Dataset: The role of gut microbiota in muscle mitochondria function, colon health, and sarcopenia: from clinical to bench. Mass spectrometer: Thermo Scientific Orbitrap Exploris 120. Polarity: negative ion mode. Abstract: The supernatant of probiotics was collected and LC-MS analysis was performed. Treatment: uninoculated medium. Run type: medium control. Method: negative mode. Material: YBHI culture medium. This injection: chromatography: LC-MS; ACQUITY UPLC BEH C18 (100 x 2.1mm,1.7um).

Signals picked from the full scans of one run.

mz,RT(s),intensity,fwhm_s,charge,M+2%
246.1,40,1.3e6,5,-,-
125.0,40,1.1e6,6,-,-
301.1,40,1.1e6,8,-,-
342.1,40,8.8e5,3,-,-
276.1,40,6.7e5,4,-,-
407.1,40,5.4e5,3,-,-
406.2,40,4.6e5,4,-,-
372.2,40,3.1e5,9,-,-
97.0,41,2.3e6,3,-,-
133.1,41,2.2e6,4,-,-
341.1,41,2.2e6,7,-,-
271.2,41,2.1e6,8,-,-
329.2,41,1.9e6,6,1,-
247.0,41,1.5e6,6,-,-
347.2,41,1.4e6,5,1,-
388.2,41,1.0e6,4,1,-
140.0,41,1.0e6,4,-,-
209.1,41,7.8e5,5,-,-
494.1,41,5.9e5,5,-,-
467.1,41,5.8e5,3,-,-
368.3,41,5.3e5,7,-,-
366.1,41,4.0e5,6,-,-
452.2,41,3.4e5,7,-,-
144.0,41,2.0e5,11,-,-
380.2,41,1.4e5,11,-,-
354.2,42,2.2e6,6,1,-
322.1,42,2.1e6,5,1,-
147.0,42,2.0e6,6,-,-
431.1,42,1.7e6,3,1,-
152.1,42,1.4e6,7,-,-
138.1,42,1.2e6,3,-,-
504.2,42,1.1e6,3,-,-
181.1,42,1.1e6,6,-,-
474.1,42,7.9e5,3,-,-
695.2,42,7.5e5,3,-,-
450.2,42,2.8e5,5,-,-
400.2,42,2.2e5,5,-,-
442.2,42,2.1e5,5,-,-
373.2,42,1.5e5,6,-,-
278.1,42,3.0e6,4,1,-
205.0,42,9.8e5,7,-,-
159.0,42,8.0e5,9,-,-
385.2,42,2.8e5,4,-,-
343.1,43,1.4e6,4,-,-
117.0,43,4.5e5,17,-,-
401.2,43,3.7e5,3,-,-
103.0,43,2.2e5,9,-,-
333.1,43,2.8e6,5,-,-
345.1,43,1.5e6,7,-,-
357.2,43,8.5e5,3,-,-
122.1,43,8.1e5,7,-,-
403.2,43,4.7e5,6,-,-
204.0,43,4.4e5,5,-,-
412.2,43,4.2e5,5,-,-
108.0,43,3.9e5,6,-,-
523.3,43,3.5e5,5,-,-
264.1,44,1.1e6,8,-,-
221.1,44,1.1e6,5,-,-
364.2,44,1.7e5,5,-,-
454.2,44,1.5e5,6,-,-
184.0,45,1.0e6,7,-,-
118.0,45,2.1e5,5,-,-
172.1,45,1.2e6,11,-,-
202.1,45,1.1e6,7,-,-
132.1,45,8.2e5,3,-,-
276.0,45,7.4e5,8,-,-
258.1,45,7.0e5,8,-,-
177.0,45,5.4e5,9,-,-
178.1,45,2.6e5,4,-,-
324.1,45,1.8e5,5,-,-
227.1,46,2.2e6,3,-,-
283.1,46,1.8e6,5,1,-
315.1,46,1.1e6,3,1,-
91.0,46,1.8e5,4,-,-
359.2,46,1.5e5,5,-,-
182.1,47,2.6e6,4,-,-
75.0,47,1.0e6,11,-,-
326.1,47,9.0e5,3,-,-
243.1,47,5.0e5,4,-,-
365.1,47,3.6e5,3,-,-
96.0,47,1.8e5,3,-,-
517.2,47,1.6e5,3,-,-
354.2,47,1.8e6,5,1,-
233.1,47,1.6e6,4,-,-
225.1,47,1.1e6,9,-,-
119.0,47,1.1e6,5,-,-
396.2,47,2.0e5,5,-,-
331.1,48,2.0e6,3,-,-
127.0,48,1.8e6,8,-,-
269.1,48,9.7e5,5,-,-
382.2,48,4.4e5,13,-,-
270.1,48,3.9e5,3,-,-
391.2,48,3.2e5,3,-,-
371.1,48,1.6e5,5,-,-
317.1,49,2.4e6,3,1,-
305.1,49,1.7e6,4,1,-
191.0,49,1.3e6,6,-,-
321.1,49,1.1e6,3,-,-
229.1,49,1.0e6,11,-,-
256.1,49,9.9e5,6,-,-
332.1,49,8.8e5,3,-,-
192.0,49,8.6e5,9,-,-
414.2,49,1.6e5,5,-,-
397.1,49,3.5e5,9,-,-
105.0,49,2.2e5,3,-,-
157.1,50,2.1e6,3,-,-
265.1,50,8.2e5,19,-,-
362.0,50,4.7e5,8,-,-
299.1,51,2.6e6,7,-,-
133.1,51,2.4e6,11,-,-
363.2,51,2.0e6,3,-,-
335.1,51,4.8e5,10,-,-
395.1,53,8.7e5,3,-,-
150.1,53,8.2e5,5,-,-
341.1,53,7.1e5,5,-,-
175.1,53,4.9e5,9,-,-
310.1,54,8.6e5,4,-,-
384.1,54,6.6e5,5,-,-
315.1,54,4.9e5,5,-,-
226.1,55,1.2e6,4,-,-
289.2,55,8.9e5,6,-,-
459.2,55,4.7e5,9,-,-
206.1,55,4.1e5,17,-,-
277.0,55,2.2e5,8,-,-
242.2,55,1.6e6,3,-,-
290.1,55,1.5e6,12,-,-
307.1,55,1.1e6,9,-,-
285.1,55,6.8e5,5,-,-
491.2,55,3.1e5,5,-,-
219.1,56,1.9e6,4,-,-
211.1,56,8.2e5,4,-,-
165.0,56,7.8e5,5,-,-
171.0,57,2.3e6,6,-,-
368.1,57,5.3e5,5,-,-
213.0,57,1.8e6,7,-,-
180.0,57,8.8e5,7,-,-
173.0,57,5.9e5,10,-,-
223.1,57,2.8e5,6,-,-
97.0,58,1.4e6,6,-,-
105.0,58,6.7e5,11,-,-
350.1,58,4.1e5,5,-,-
393.1,58,3.2e5,6,-,-
343.1,58,2.3e5,17,-,-
419.1,59,1.3e6,3,-,-
229.1,59,1.3e6,3,-,-
383.1,59,1.2e6,3,-,-
205.0,59,1.1e6,8,-,-
524.2,59,4.2e5,6,-,-
511.1,59,2.3e6,3,-,-
345.1,59,1.9e6,3,-,-
478.1,59,1.3e6,6,-,-
245.1,59,1.2e6,8,-,-
323.1,59,9.8e5,3,-,-
300.0,59,8.9e5,3,-,-
451.1,59,6.6e5,7,1,-
533.1,59,6.4e5,5,-,-
196.1,59,5.2e5,7,-,-
447.2,59,3.5e5,6,-,-
347.1,59,2.4e5,7,-,-
80.0,60,5.6e5,9,-,-
224.1,61,6.1e5,5,-,-
156.0,61,4.4e5,6,-,-
355.2,61,3.0e5,11,-,-
410.2,61,2.5e5,5,-,-
158.0,62,2.8e6,9,-,-
190.1,62,2.1e6,6,-,-
285.1,62,1.3e6,13,-,-
255.2,62,1.2e6,5,-,-
86.0,62,1.1e6,19,-,-
390.2,62,1.0e6,7,-,-
84.0,62,7.9e5,13,-,-
230.1,62,7.4e5,11,-,-
204.1,62,6.1e5,5,-,-
305.2,62,6.1e5,10,-,-
140.0,62,5.9e5,7,-,-
294.1,62,5.8e5,12,-,-
340.2,62,4.7e5,9,-,-
315.2,62,4.7e5,5,-,-
214.1,62,3.1e5,12,-,-
545.3,62,2.7e5,5,-,-
268.0,62,2.3e5,7,-,-
371.1,63,2.9e6,5,1,-
359.1,63,4.4e5,6,-,-
505.3,63,3.4e5,3,-,-
137.9,63,2.2e5,16,-,-
283.1,63,3.0e6,6,1,-
382.2,63,1.7e6,7,-,-
335.2,63,9.0e5,7,-,-
93.0,63,7.9e5,7,-,-
187.0,63,7.3e5,7,-,-
112.0,63,3.3e5,16,-,-
436.2,63,2.4e5,5,-,-
351.1,63,2.3e5,6,-,-
586.1,64,3.3e5,5,-,-
119.0,64,1.8e5,17,-,-
404.1,65,1.8e6,5,1,-
259.1,65,3.0e5,15,-,-
561.3,65,2.8e5,7,1,-
255.2,65,2.0e6,12,1,-
260.1,65,1.4e6,13,-,-
